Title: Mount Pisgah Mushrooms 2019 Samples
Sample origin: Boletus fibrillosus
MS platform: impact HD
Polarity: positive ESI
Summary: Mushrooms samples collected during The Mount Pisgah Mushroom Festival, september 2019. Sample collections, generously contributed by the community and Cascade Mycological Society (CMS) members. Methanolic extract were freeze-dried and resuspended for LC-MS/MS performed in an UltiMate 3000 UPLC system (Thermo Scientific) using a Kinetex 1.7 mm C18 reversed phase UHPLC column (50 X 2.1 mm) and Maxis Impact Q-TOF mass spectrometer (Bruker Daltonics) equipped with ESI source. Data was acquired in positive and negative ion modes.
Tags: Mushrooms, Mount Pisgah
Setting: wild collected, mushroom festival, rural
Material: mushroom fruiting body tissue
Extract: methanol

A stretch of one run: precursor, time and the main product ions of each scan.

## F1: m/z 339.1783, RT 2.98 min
MZ=110.0444|INT=41.24
MZ=127.0081|INT=24.74
MZ=185.0792|INT=13.53
MZ=186.0861|INT=16.66
MZ=256.1352|INT=13.65
MZ=265.1416|INT=21.85
MZ=285.1732|INT=27.08
MZ=294.1783|INT=100.00
MZ=294.6796|INT=31.79
MZ=317.1829|INT=23.97

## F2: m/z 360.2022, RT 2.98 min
MZ=86.0667|INT=10.21
MZ=128.0454|INT=7.84
MZ=212.0738|INT=6.10
MZ=218.0850|INT=6.23
MZ=230.0864|INT=100.00
MZ=231.0878|INT=5.99
MZ=231.1332|INT=19.37
MZ=287.1737|INT=6.89
MZ=316.2121|INT=6.96
MZ=344.1974|INT=28.64

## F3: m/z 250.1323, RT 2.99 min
MZ=69.0384|INT=19.93
MZ=73.9740|INT=7.04
MZ=86.9969|INT=14.01
MZ=87.9925|INT=7.21
MZ=105.0431|INT=7.93
MZ=109.0748|INT=8.79
MZ=119.9855|INT=8.07
MZ=159.0618|INT=21.15
MZ=161.0778|INT=100.00
MZ=162.0821|INT=9.25

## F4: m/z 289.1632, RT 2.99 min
MZ=84.0146|INT=35.79
MZ=105.0423|INT=21.67
MZ=114.1012|INT=100.00
MZ=127.0077|INT=9.80
MZ=130.0253|INT=19.10
MZ=144.0571|INT=47.44
MZ=154.1002|INT=15.26
MZ=226.1273|INT=18.90
MZ=228.1796|INT=57.23
MZ=229.1821|INT=12.78

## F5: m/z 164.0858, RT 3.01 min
MZ=77.0070|INT=7.06
MZ=79.0228|INT=7.55
MZ=95.0221|INT=4.93
MZ=103.0266|INT=28.17
MZ=105.0172|INT=9.37
MZ=105.0432|INT=100.00
MZ=106.0458|INT=11.66

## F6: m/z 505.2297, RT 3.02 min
MZ=130.0256|INT=60.35
MZ=147.0532|INT=59.33
MZ=159.0624|INT=100.00
MZ=201.0691|INT=18.59
MZ=202.1077|INT=54.30
MZ=216.0153|INT=61.23
MZ=233.0434|INT=62.30
MZ=250.0703|INT=25.05
MZ=358.1706|INT=76.90
MZ=359.1570|INT=39.01

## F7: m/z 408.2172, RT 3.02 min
MZ=105.0421|INT=7.23
MZ=109.0741|INT=12.30
MZ=120.0554|INT=6.32
MZ=141.1040|INT=100.00
MZ=142.1074|INT=9.30
MZ=185.0778|INT=6.31
MZ=244.1421|INT=7.91
MZ=276.1678|INT=90.82
MZ=277.1732|INT=13.84
MZ=408.2219|INT=10.68

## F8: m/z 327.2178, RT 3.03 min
MZ=105.0428|INT=8.42
MZ=144.0578|INT=20.75
MZ=183.0928|INT=8.89
MZ=197.1099|INT=28.37
MZ=239.1239|INT=11.92
MZ=267.1933|INT=100.00
MZ=268.1977|INT=14.82
MZ=281.1595|INT=16.25
MZ=325.1516|INT=84.03
MZ=327.2180|INT=32.40

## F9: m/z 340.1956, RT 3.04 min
MZ=125.9996|INT=21.11
MZ=127.0076|INT=49.54
MZ=185.0787|INT=100.00
MZ=186.0826|INT=10.62
MZ=187.0748|INT=4.23
MZ=237.1264|INT=14.01
MZ=296.2030|INT=14.15

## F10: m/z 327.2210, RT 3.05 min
MZ=105.0428|INT=9.28
MZ=144.0576|INT=11.70
MZ=179.0975|INT=6.80
MZ=197.1101|INT=30.59
MZ=239.1232|INT=14.06
MZ=267.1930|INT=100.00
MZ=268.1996|INT=15.67
MZ=270.1934|INT=6.76
MZ=325.1518|INT=39.65
MZ=327.2178|INT=39.70

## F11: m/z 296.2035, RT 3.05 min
MZ=105.0432|INT=11.76
MZ=125.9993|INT=27.47
MZ=127.0076|INT=45.73
MZ=144.0583|INT=4.88
MZ=147.0204|INT=4.52
MZ=185.0786|INT=100.00
MZ=186.0836|INT=10.84
MZ=187.0771|INT=5.30
MZ=237.1269|INT=14.29
MZ=296.2034|INT=15.44

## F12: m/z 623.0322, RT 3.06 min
MZ=331.9447|INT=8.79
MZ=393.9632|INT=19.03
MZ=413.9710|INT=11.35
MZ=415.9678|INT=11.74
MZ=455.9817|INT=14.62
MZ=475.9894|INT=16.29
MZ=477.9858|INT=33.01
MZ=540.0038|INT=80.56
MZ=558.0157|INT=24.57
MZ=623.0311|INT=100.00

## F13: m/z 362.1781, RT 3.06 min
MZ=95.0322|INT=98.73
MZ=105.0428|INT=100.00
MZ=127.0079|INT=80.22
MZ=234.1304|INT=47.66
MZ=248.1272|INT=54.79
MZ=275.1051|INT=44.14
MZ=287.1740|INT=38.53
MZ=288.1382|INT=50.10
MZ=301.1795|INT=69.19
MZ=316.2104|INT=42.29

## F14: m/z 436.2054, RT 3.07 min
MZ=130.0253|INT=51.37
MZ=143.0657|INT=29.52
MZ=143.9882|INT=23.52
MZ=159.0622|INT=32.20
MZ=161.0778|INT=41.85
MZ=162.0003|INT=100.00
MZ=187.0960|INT=29.27
MZ=272.1177|INT=38.13
MZ=290.1297|INT=29.00
MZ=361.1701|INT=24.43

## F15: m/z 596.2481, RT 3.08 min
MZ=130.0254|INT=31.15
MZ=159.0622|INT=90.87
MZ=179.0287|INT=23.47
MZ=208.0428|INT=100.00
MZ=226.0545|INT=21.07
MZ=238.0552|INT=83.59
MZ=256.0671|INT=39.09
MZ=274.0789|INT=31.42
MZ=287.1297|INT=37.79
MZ=512.2024|INT=35.23

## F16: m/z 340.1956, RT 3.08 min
MZ=110.0442|INT=21.46
MZ=125.9996|INT=20.61
MZ=127.0078|INT=57.03
MZ=144.0568|INT=16.76
MZ=185.0788|INT=100.00
MZ=186.0846|INT=20.32
MZ=237.1263|INT=15.54
MZ=294.1780|INT=14.93
MZ=294.6797|INT=10.91
MZ=296.2027|INT=12.09

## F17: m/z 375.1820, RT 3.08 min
MZ=125.9994|INT=19.35
MZ=127.0074|INT=34.72
MZ=185.0784|INT=100.00
MZ=186.0851|INT=33.50
MZ=249.1084|INT=24.35
MZ=263.1068|INT=33.69
MZ=272.1137|INT=23.16
MZ=302.1534|INT=33.76
MZ=331.1891|INT=43.65
MZ=356.2701|INT=34.23

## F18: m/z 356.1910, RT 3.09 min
MZ=127.0076|INT=100.00
MZ=127.0871|INT=6.72
MZ=128.0100|INT=5.26
MZ=139.0089|INT=9.69
MZ=143.0040|INT=5.44
MZ=144.0582|INT=8.19
MZ=171.0012|INT=4.81
MZ=186.0861|INT=20.40
MZ=253.1221|INT=40.04
MZ=312.1986|INT=17.32

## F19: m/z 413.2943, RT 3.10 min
MZ=86.0306|INT=37.38
MZ=153.1057|INT=6.73
MZ=158.0955|INT=7.74
MZ=198.1305|INT=16.82
MZ=215.1583|INT=5.62
MZ=270.1930|INT=17.19
MZ=310.2265|INT=5.85
MZ=328.2374|INT=16.52
MZ=355.2495|INT=7.03
MZ=413.2939|INT=100.00

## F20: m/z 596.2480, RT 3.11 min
MZ=130.0260|INT=29.71
MZ=159.0619|INT=70.21
MZ=179.0293|INT=18.80
MZ=208.0427|INT=100.00
MZ=226.0549|INT=18.24
MZ=238.0559|INT=51.51
MZ=256.0680|INT=19.95
MZ=274.0774|INT=15.34
MZ=287.1303|INT=32.25
MZ=512.2008|INT=32.20

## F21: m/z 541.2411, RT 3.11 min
MZ=159.0621|INT=54.59
MZ=188.0183|INT=18.27
MZ=208.0428|INT=100.00
MZ=238.0556|INT=36.82
MZ=248.1171|INT=20.84
MZ=256.0677|INT=21.06
MZ=455.1801|INT=41.77
MZ=457.1934|INT=16.20
MZ=480.2888|INT=15.66
MZ=503.2019|INT=20.68

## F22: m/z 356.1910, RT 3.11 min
MZ=127.0077|INT=100.00
MZ=127.0876|INT=7.04
MZ=139.0083|INT=18.92
MZ=141.9960|INT=7.51
MZ=144.0585|INT=8.97
MZ=201.0744|INT=10.18
MZ=245.0675|INT=12.57
MZ=253.1221|INT=47.83
MZ=270.1927|INT=6.95
MZ=312.1990|INT=15.42

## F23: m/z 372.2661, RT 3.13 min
MZ=132.0413|INT=14.78
MZ=144.0577|INT=8.36
MZ=156.1165|INT=87.01
MZ=174.1285|INT=96.48
MZ=202.1253|INT=18.99
MZ=216.1413|INT=12.34
MZ=314.2214|INT=20.46
MZ=354.2559|INT=9.25
MZ=356.2724|INT=7.61
MZ=372.2657|INT=100.00

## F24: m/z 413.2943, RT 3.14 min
MZ=86.0306|INT=52.15
MZ=105.0428|INT=39.58
MZ=144.0568|INT=23.71
MZ=185.0783|INT=25.95
MZ=186.0867|INT=15.20
MZ=198.1314|INT=20.23
MZ=270.1909|INT=26.07
MZ=328.2354|INT=17.98
MZ=398.2872|INT=14.00
MZ=413.2944|INT=100.00

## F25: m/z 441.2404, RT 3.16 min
MZ=144.0570|INT=5.84
MZ=185.0785|INT=6.76
MZ=186.0875|INT=4.96
MZ=201.0187|INT=39.99
MZ=203.0349|INT=57.86
MZ=204.0396|INT=4.59
MZ=261.1667|INT=5.41
MZ=263.1843|INT=17.75
MZ=439.2226|INT=11.35
MZ=441.2404|INT=100.00

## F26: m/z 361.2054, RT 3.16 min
MZ=95.0313|INT=6.62
MZ=105.0425|INT=38.65
MZ=127.0078|INT=17.02
MZ=144.0571|INT=6.84
MZ=231.0965|INT=12.05
MZ=273.1115|INT=5.83
MZ=301.1792|INT=100.00
MZ=302.1820|INT=17.41
MZ=359.1873|INT=7.36
MZ=361.2032|INT=46.68

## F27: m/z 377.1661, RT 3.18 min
MZ=84.0147|INT=12.04
MZ=122.0015|INT=20.90
MZ=127.0075|INT=32.45
MZ=127.0869|INT=13.42
MZ=142.0090|INT=7.09
MZ=151.0896|INT=7.12
MZ=159.0623|INT=100.00
MZ=160.0651|INT=9.13
MZ=185.0785|INT=25.95
MZ=186.0861|INT=16.96

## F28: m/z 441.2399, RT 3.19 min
MZ=144.0575|INT=7.68
MZ=185.0803|INT=6.40
MZ=186.0848|INT=7.75
MZ=201.0188|INT=81.69
MZ=203.0345|INT=100.00
MZ=204.0374|INT=9.39
MZ=261.1692|INT=18.48
MZ=263.1845|INT=10.98
MZ=439.2248|INT=77.69
MZ=441.2391|INT=76.66

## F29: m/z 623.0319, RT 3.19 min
MZ=393.9629|INT=12.87
MZ=413.9702|INT=11.71
MZ=415.9664|INT=10.92
MZ=455.9816|INT=12.44
MZ=475.9904|INT=15.81
MZ=477.9848|INT=29.83
MZ=540.0037|INT=81.98
MZ=541.0070|INT=9.64
MZ=558.0151|INT=25.69
MZ=623.0317|INT=100.00

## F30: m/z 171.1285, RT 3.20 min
MZ=67.0241|INT=4.11
MZ=72.0133|INT=100.00
MZ=73.0164|INT=8.06
MZ=83.0547|INT=25.51
MZ=89.0421|INT=23.96
MZ=95.0555|INT=4.46
MZ=171.1274|INT=25.39

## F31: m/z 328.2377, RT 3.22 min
MZ=95.0569|INT=16.05
MZ=114.1014|INT=10.41
MZ=140.0837|INT=25.85
MZ=153.1047|INT=9.39
MZ=158.0950|INT=15.33
MZ=236.1845|INT=11.04
MZ=252.1807|INT=13.83
MZ=254.1970|INT=100.00
MZ=270.1922|INT=19.63
MZ=312.2419|INT=65.53

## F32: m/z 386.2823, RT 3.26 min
MZ=142.0998|INT=9.00
MZ=146.0582|INT=9.51
MZ=170.1334|INT=77.54
MZ=171.1366|INT=7.67
MZ=188.1454|INT=47.88
MZ=216.1431|INT=12.10
MZ=230.1597|INT=8.53
MZ=328.2380|INT=10.91
MZ=368.2710|INT=12.44
MZ=386.2820|INT=100.00

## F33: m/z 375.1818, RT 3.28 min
MZ=125.9997|INT=21.53
MZ=127.0076|INT=28.71
MZ=170.0541|INT=8.65
MZ=185.0783|INT=100.00
MZ=186.0840|INT=24.13
MZ=229.0714|INT=19.63
MZ=302.1522|INT=10.00
MZ=331.1888|INT=13.53
MZ=333.1543|INT=8.15
MZ=375.1835|INT=8.43

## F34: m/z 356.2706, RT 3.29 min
MZ=116.0447|INT=12.77
MZ=140.1200|INT=41.92
MZ=141.1236|INT=3.68
MZ=158.1321|INT=78.91
MZ=159.1357|INT=6.63
MZ=186.1300|INT=13.53
MZ=200.1465|INT=12.94
MZ=298.2256|INT=12.65
MZ=338.2580|INT=5.25
MZ=356.2704|INT=100.00

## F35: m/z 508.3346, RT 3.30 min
MZ=95.0317|INT=29.44
MZ=389.2690|INT=8.87
MZ=405.2677|INT=79.49
MZ=406.2717|INT=19.79
MZ=407.2834|INT=100.00
MZ=408.2878|INT=17.18
MZ=464.3438|INT=49.00
MZ=465.3449|INT=15.84
MZ=466.3592|INT=80.13
MZ=467.3630|INT=16.87

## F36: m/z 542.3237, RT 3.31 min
MZ=127.0078|INT=32.74
MZ=185.0787|INT=100.00
MZ=186.0851|INT=23.66
MZ=421.2465|INT=10.72
MZ=437.2950|INT=24.83
MZ=496.3198|INT=10.27
MZ=496.3701|INT=22.23
MZ=498.3324|INT=84.57
MZ=499.3356|INT=31.08
MZ=500.3332|INT=7.95

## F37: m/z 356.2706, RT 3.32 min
MZ=105.0437|INT=8.82
MZ=116.0448|INT=13.57
MZ=140.1199|INT=37.92
MZ=144.0577|INT=48.85
MZ=158.1324|INT=100.00
MZ=186.1298|INT=19.32
MZ=202.1252|INT=25.34
MZ=298.2256|INT=15.62
MZ=338.2584|INT=9.33
MZ=356.2700|INT=80.71

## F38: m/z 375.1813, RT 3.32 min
MZ=125.9999|INT=24.46
MZ=127.0072|INT=16.94
MZ=170.0539|INT=13.68
MZ=185.0787|INT=100.00
MZ=186.0836|INT=17.48
MZ=229.0719|INT=27.71
MZ=331.1883|INT=5.86
MZ=333.1531|INT=11.43
MZ=356.2713|INT=6.86
MZ=375.1844|INT=5.89

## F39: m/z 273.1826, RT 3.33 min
MZ=95.0313|INT=9.73
MZ=105.0429|INT=100.00
MZ=106.0455|INT=5.94
MZ=127.0075|INT=18.85
MZ=151.0997|INT=8.55
MZ=185.0875|INT=20.51
MZ=186.0871|INT=7.54
MZ=199.0684|INT=7.18
MZ=203.0997|INT=5.67
MZ=273.1823|INT=92.97

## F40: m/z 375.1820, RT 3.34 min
MZ=105.0426|INT=7.61
MZ=125.9993|INT=21.28
MZ=127.0079|INT=27.78
MZ=170.0545|INT=13.49
MZ=185.0786|INT=100.00
MZ=186.0851|INT=25.98
MZ=229.0715|INT=28.86
MZ=333.1525|INT=7.56
MZ=356.2703|INT=10.92
MZ=375.1828|INT=12.50

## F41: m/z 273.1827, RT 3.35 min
MZ=79.0236|INT=5.49
MZ=95.0324|INT=13.94
MZ=95.0576|INT=5.17
MZ=105.0428|INT=100.00
MZ=106.0466|INT=6.57
MZ=127.0077|INT=36.13
MZ=151.0984|INT=12.56
MZ=186.0848|INT=11.67
MZ=230.0803|INT=5.49
MZ=273.1824|INT=68.60

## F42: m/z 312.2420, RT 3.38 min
MZ=95.0577|INT=22.58
MZ=105.0425|INT=16.98
MZ=114.1015|INT=100.00
MZ=140.0837|INT=76.17
MZ=144.0577|INT=96.83
MZ=151.0995|INT=29.83
MZ=158.0957|INT=79.59
MZ=169.1127|INT=14.07
MZ=254.1967|INT=60.84
MZ=312.2415|INT=90.77

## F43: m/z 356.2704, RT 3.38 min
MZ=105.0421|INT=9.23
MZ=142.1357|INT=13.20
MZ=144.0574|INT=40.62
MZ=158.1322|INT=100.00
MZ=184.1151|INT=8.65
MZ=186.1289|INT=12.77
MZ=202.1258|INT=74.85
MZ=211.1262|INT=15.62
MZ=340.2749|INT=28.93
MZ=356.2707|INT=49.39

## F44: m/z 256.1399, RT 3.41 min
MZ=84.0143|INT=41.16
MZ=95.0322|INT=68.21
MZ=97.0123|INT=48.29
MZ=105.0429|INT=26.86
MZ=121.0143|INT=79.15
MZ=130.0245|INT=33.45
MZ=139.0261|INT=100.00
MZ=144.0578|INT=59.57
MZ=147.0686|INT=24.32
MZ=198.1049|INT=48.90

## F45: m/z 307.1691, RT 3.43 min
MZ=105.0429|INT=100.00
MZ=127.0076|INT=12.51
MZ=138.1039|INT=10.61
MZ=144.0575|INT=11.07
MZ=177.0350|INT=7.56
MZ=185.0843|INT=15.17
MZ=228.1788|INT=10.85
MZ=230.1012|INT=9.65
MZ=292.2148|INT=27.61
MZ=307.1693|INT=42.26

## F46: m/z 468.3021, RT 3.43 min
MZ=110.0449|INT=28.25
MZ=144.0564|INT=9.60
MZ=156.0542|INT=28.22
MZ=184.0709|INT=8.74
MZ=185.0779|INT=9.30
MZ=422.2955|INT=34.11
MZ=423.2964|INT=11.93
MZ=448.2746|INT=8.41
MZ=466.2868|INT=25.46
MZ=468.3030|INT=100.00

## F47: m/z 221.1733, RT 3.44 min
MZ=81.0397|INT=10.28
MZ=91.0240|INT=6.21
MZ=95.0566|INT=8.69
MZ=103.0272|INT=8.75
MZ=105.0427|INT=100.00
MZ=106.0455|INT=10.57
MZ=119.0583|INT=7.68
MZ=147.0941|INT=7.31
MZ=149.0842|INT=6.84
MZ=219.1693|INT=29.13

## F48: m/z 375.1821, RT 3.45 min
MZ=105.0433|INT=22.28
MZ=127.0079|INT=100.00
MZ=135.0926|INT=20.18
MZ=153.1057|INT=28.47
MZ=158.1329|INT=21.41
MZ=185.0784|INT=71.34
MZ=186.0856|INT=76.32
MZ=302.1526|INT=47.05
MZ=331.1893|INT=72.07
MZ=331.6919|INT=25.93

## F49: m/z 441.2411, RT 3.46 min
MZ=127.0092|INT=14.23
MZ=144.0570|INT=22.62
MZ=185.0768|INT=12.82
MZ=186.0867|INT=15.37
MZ=201.0192|INT=47.66
MZ=203.0334|INT=69.04
MZ=261.1671|INT=17.87
MZ=263.1831|INT=9.77
MZ=439.2224|INT=49.78
MZ=441.2409|INT=100.00

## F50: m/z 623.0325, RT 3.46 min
MZ=331.9454|INT=8.08
MZ=393.9621|INT=16.13
MZ=413.9726|INT=9.86
MZ=415.9660|INT=11.80
MZ=455.9823|INT=13.12
MZ=475.9906|INT=17.52
MZ=477.9839|INT=29.01
MZ=540.0050|INT=78.83
MZ=558.0154|INT=27.04
MZ=623.0317|INT=100.00

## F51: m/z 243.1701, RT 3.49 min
MZ=95.0572|INT=12.56
MZ=103.0267|INT=8.26
MZ=105.0426|INT=100.00
MZ=106.0470|INT=11.40
MZ=110.0449|INT=61.18
MZ=139.0276|INT=8.90
MZ=139.1006|INT=7.98
MZ=156.0549|INT=18.41
MZ=173.0870|INT=19.52
MZ=243.1702|INT=54.05

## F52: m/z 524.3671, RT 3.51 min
MZ=95.0319|INT=12.02
MZ=113.0447|INT=29.98
MZ=185.0788|INT=14.04
MZ=350.2585|INT=16.58
MZ=389.2727|INT=12.67
MZ=421.2465|INT=13.01
MZ=421.3001|INT=96.88
MZ=422.3035|INT=27.69
MZ=480.3750|INT=100.00
MZ=481.3788|INT=34.30

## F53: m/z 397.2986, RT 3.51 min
MZ=105.0417|INT=33.62
MZ=127.0081|INT=35.06
MZ=144.0573|INT=100.00
MZ=182.1330|INT=41.26
MZ=183.0950|INT=46.83
MZ=185.0776|INT=39.55
MZ=202.1239|INT=31.13
MZ=254.1945|INT=45.24
MZ=312.2427|INT=51.12
MZ=397.2978|INT=58.98

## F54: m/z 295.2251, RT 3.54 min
MZ=95.0310|INT=4.25
MZ=137.0473|INT=11.27
MZ=155.0592|INT=2.86
MZ=165.1179|INT=52.78
MZ=166.1215|INT=4.44
MZ=207.1313|INT=33.79
MZ=208.1351|INT=3.30
MZ=225.1431|INT=35.99
MZ=226.1463|INT=3.05
MZ=295.2257|INT=100.00

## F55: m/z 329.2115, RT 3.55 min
MZ=105.0428|INT=24.61
MZ=106.0457|INT=1.73
MZ=199.1046|INT=14.05
MZ=200.1086|INT=2.19
MZ=225.1433|INT=3.36
MZ=241.1185|INT=12.03
MZ=242.1214|INT=1.96
MZ=259.1299|INT=6.59
MZ=269.1869|INT=2.49
MZ=329.2119|INT=100.00

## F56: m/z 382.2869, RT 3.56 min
MZ=139.0878|INT=21.01
MZ=144.0581|INT=11.63
MZ=180.1548|INT=73.10
MZ=210.0949|INT=9.68
MZ=210.1313|INT=18.49
MZ=344.2486|INT=21.34
MZ=362.2600|INT=36.87
MZ=364.2762|INT=100.00
MZ=365.2781|INT=22.13
MZ=380.2719|INT=84.18

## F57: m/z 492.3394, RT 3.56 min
MZ=95.0317|INT=17.26
MZ=113.0445|INT=43.19
MZ=137.0726|INT=10.46
MZ=277.1416|INT=10.93
MZ=292.2151|INT=13.32
MZ=387.2567|INT=11.03
MZ=389.2724|INT=100.00
MZ=390.2758|INT=32.06
MZ=448.3480|INT=64.84
MZ=449.3501|INT=22.17

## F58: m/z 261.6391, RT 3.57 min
MZ=95.0569|INT=19.71
MZ=105.0424|INT=12.61
MZ=109.0742|INT=9.43
MZ=125.9999|INT=12.71
MZ=127.0076|INT=100.00
MZ=171.0018|INT=17.16
MZ=185.0782|INT=28.34
MZ=186.0862|INT=59.18
MZ=230.0788|INT=17.94
MZ=237.1263|INT=43.14

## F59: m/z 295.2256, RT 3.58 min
MZ=95.0321|INT=3.27
MZ=137.0470|INT=6.71
MZ=155.0595|INT=1.90
MZ=165.1176|INT=34.35
MZ=166.1212|INT=3.84
MZ=179.1342|INT=2.72
MZ=207.1315|INT=18.08
MZ=225.1432|INT=17.25
MZ=235.2011|INT=5.28
MZ=295.2260|INT=100.00

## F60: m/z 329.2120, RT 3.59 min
MZ=105.0427|INT=47.68
MZ=123.0915|INT=5.86
MZ=137.0474|INT=8.40
MZ=144.0584|INT=9.27
MZ=165.1175|INT=6.79
MZ=199.1039|INT=5.22
MZ=202.1245|INT=7.84
MZ=207.1313|INT=7.70
MZ=259.1301|INT=27.49
MZ=329.2115|INT=100.00
